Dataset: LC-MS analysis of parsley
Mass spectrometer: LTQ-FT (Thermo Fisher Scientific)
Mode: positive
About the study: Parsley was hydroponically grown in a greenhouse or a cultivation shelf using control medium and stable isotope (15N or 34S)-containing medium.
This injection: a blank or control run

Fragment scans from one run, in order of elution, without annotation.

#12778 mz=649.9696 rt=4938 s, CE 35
M/Z | 364.3502 | 423.0218 | 459.5524 | 535.5789 | 561.6749 | 589.5311 | 591.6606 | 613.6103 | 631.2538 | 631.8687
int | 19 | 23 | 32 | 39 | 30 | 26 | 37 | 31 | 100 | 27

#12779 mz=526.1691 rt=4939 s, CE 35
M/Z | 294.1656 | 339.0803 | 354.3924 | 436.2932 | 437.5020 | 464.9841 | 465.7574 | 467.0656 | 507.5432 | 508.5842
int | 24 | 39 | 23 | 22 | 29 | 25 | 24 | 73 | 100 | 46

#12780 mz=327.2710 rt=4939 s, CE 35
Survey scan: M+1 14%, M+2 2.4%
M/Z | 155.0131 | 200.1265 | 228.2576 | 250.3000 | 282.0432 | 292.2116 | 297.1528 | 309.2379 | 310.2695 | 311.2348
int | 4 | 5 | 4 | 6 | 7 | 8 | 4 | 5 | 100 | 11

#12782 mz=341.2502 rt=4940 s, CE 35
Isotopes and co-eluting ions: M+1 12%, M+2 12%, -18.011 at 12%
M/Z | 121.0143 | 135.0513 | 247.2750 | 305.3488 | 323.2104
int | 3 | 4 | 5 | 3 | 100

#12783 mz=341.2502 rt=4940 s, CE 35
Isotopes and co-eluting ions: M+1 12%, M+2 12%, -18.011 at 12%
M/Z | 307.3680 | 325.1666
int | 10 | 100

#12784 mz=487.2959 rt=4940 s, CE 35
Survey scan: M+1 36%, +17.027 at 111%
M/Z | 375.2139 | 431.1388 | 469.2929
int | 38 | 100 | 5

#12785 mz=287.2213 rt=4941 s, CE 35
M/Z | 124.8930 | 175.0436 | 215.2305 | 224.9157 | 228.9918 | 231.1536 | 236.2267 | 255.1670 | 269.2296 | 272.7811
int | 11 | 37 | 17 | 14 | 10 | 16 | 12 | 100 | 52 | 32

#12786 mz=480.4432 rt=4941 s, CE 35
M/Z | 308.3742 | 351.1839 | 402.2159 | 403.4203 | 420.2389 | 422.3296 | 439.0916 | 450.9176 | 462.2984 | 463.1969
int | 20 | 16 | 18 | 15 | 79 | 25 | 16 | 21 | 100 | 75

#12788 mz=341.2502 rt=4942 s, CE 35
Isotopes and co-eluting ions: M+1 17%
M/Z | 121.0852 | 247.1748 | 305.2603 | 323.2087
int | 3 | 5 | 3 | 100

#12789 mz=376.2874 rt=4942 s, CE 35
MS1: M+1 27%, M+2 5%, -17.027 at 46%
M/Z | 122.9010 | 287.1754 | 290.2984 | 319.1924 | 320.0767 | 340.9377 | 344.2127 | 345.0581 | 358.2007 | 359.0874
int | 17 | 9 | 11 | 36 | 19 | 35 | 11 | 13 | 100 | 63

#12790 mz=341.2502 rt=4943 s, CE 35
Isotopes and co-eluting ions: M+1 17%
M/Z | 307.2159 | 325.1864
int | 8 | 100

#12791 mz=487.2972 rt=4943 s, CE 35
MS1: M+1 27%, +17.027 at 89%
M/Z | 375.2093 | 431.2200 | 469.5233
int | 45 | 100 | 8

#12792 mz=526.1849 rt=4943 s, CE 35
M/Z | 279.0340 | 294.0621 | 339.3459 | 362.3848 | 395.4423 | 440.4162 | 468.2876 | 471.4135 | 507.5415 | 508.9286
int | 25 | 22 | 24 | 23 | 20 | 17 | 39 | 17 | 55 | 100

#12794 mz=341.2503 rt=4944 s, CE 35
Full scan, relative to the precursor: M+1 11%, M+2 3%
M/Z | 120.9797 | 135.1110 | 247.2801 | 323.2332
int | 4 | 4 | 5 | 100

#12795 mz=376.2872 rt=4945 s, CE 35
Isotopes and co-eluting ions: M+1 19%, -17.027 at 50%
M/Z | 169.0374 | 264.2592 | 314.3171 | 319.3152 | 320.2425 | 327.3815 | 340.8512 | 348.3409 | 358.2375 | 359.1151
int | 18 | 9 | 10 | 62 | 100 | 20 | 48 | 30 | 88 | 46

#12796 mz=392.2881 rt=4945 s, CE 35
M/Z | 139.1063 | 148.9315 | 149.9130 | 166.9534 | 168.0410 | 251.1374 | 280.1462 | 360.7879 | 374.2707 | 375.2277
int | 11 | 100 | 61 | 40 | 8 | 9 | 10 | 18 | 63 | 10

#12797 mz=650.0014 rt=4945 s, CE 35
M/Z | 271.1498 | 379.3406 | 461.2903 | 562.5783 | 587.3736 | 589.2925 | 591.4033 | 604.8889 | 605.5831 | 631.4402
int | 27 | 18 | 20 | 29 | 56 | 50 | 53 | 18 | 27 | 100

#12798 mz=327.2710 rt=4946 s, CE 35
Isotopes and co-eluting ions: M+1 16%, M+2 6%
M/Z | 143.1159 | 156.1230 | 214.1950 | 228.1041 | 282.1421 | 297.2769 | 310.1350 | 311.1452
int | 4 | 3 | 6 | 5 | 5 | 3 | 100 | 9

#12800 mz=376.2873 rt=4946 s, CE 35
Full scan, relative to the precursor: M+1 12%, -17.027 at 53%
M/Z | 255.0519 | 266.9097 | 305.0949 | 316.3065 | 320.2987 | 332.0241 | 335.2199 | 341.1904 | 358.2925 | 359.1131
int | 15 | 19 | 23 | 16 | 60 | 26 | 37 | 100 | 93 | 93

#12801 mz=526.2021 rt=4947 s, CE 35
M/Z | 363.2860 | 406.1627 | 411.4111 | 437.1761 | 440.2205 | 477.2963 | 482.5107 | 507.4574 | 508.2383 | 509.1431
int | 47 | 40 | 42 | 41 | 69 | 61 | 41 | 66 | 100 | 98

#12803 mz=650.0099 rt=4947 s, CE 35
M/Z | 327.2518 | 409.2549 | 421.1041 | 452.4595 | 519.6696 | 547.4517 | 575.3566 | 593.3184 | 631.5497 | 632.5844
int | 27 | 18 | 28 | 19 | 43 | 32 | 37 | 43 | 100 | 30

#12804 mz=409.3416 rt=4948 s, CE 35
M/Z | 339.1731 | 349.1811 | 351.1887 | 356.2638 | 357.3479 | 373.7899 | 374.4285 | 391.3988 | 392.3611
int | 14 | 6 | 3 | 35 | 16 | 12 | 93 | 100 | 83

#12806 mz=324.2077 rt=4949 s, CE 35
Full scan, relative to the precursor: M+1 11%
M/Z | 212.1604 | 268.1032
int | 3 | 100

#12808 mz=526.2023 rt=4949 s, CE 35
M/Z | 251.1690 | 312.1065 | 335.1710 | 336.2527 | 466.3846 | 481.1008 | 491.1359 | 493.5589 | 508.1241 | 509.0212
int | 25 | 17 | 17 | 20 | 17 | 22 | 31 | 18 | 100 | 18

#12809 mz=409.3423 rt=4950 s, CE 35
M/Z | 339.3469 | 349.3838 | 356.3112 | 357.2516 | 374.3489 | 391.4486 | 392.3550
int | 12 | 5 | 41 | 17 | 100 | 99 | 68

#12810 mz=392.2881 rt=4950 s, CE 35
M/Z | 149.0182 | 150.0067 | 167.0707 | 168.0277 | 279.0794 | 279.9207 | 343.2360 | 356.7066 | 374.2892 | 375.2198
int | 100 | 36 | 17 | 14 | 16 | 15 | 29 | 20 | 62 | 22

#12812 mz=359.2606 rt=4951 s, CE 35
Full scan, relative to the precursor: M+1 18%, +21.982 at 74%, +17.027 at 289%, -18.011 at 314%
M/Z | 197.2187 | 237.1942 | 247.2275 | 251.2415 | 341.1100 | 342.1892
int | 6 | 4 | 4 | 14 | 100 | 4

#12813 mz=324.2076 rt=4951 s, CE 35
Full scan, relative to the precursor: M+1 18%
M/Z | 212.0694 | 268.1073
int | 3 | 100

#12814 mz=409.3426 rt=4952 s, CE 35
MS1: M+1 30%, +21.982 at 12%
M/Z | 339.2632 | 349.1968 | 356.4049 | 357.3984 | 373.8391 | 374.4450 | 375.3938 | 390.7461 | 391.3879 | 392.2929
int | 13 | 5 | 44 | 13 | 13 | 100 | 4 | 8 | 82 | 82

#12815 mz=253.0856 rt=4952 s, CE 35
M/Z | 108.8621 | 119.0794 | 151.0258 | 195.1646 | 197.1011 | 207.0741 | 211.8986 | 225.0803 | 235.2090 | 237.9911
int | 13 | 11 | 100 | 11 | 17 | 17 | 9 | 27 | 71 | 24
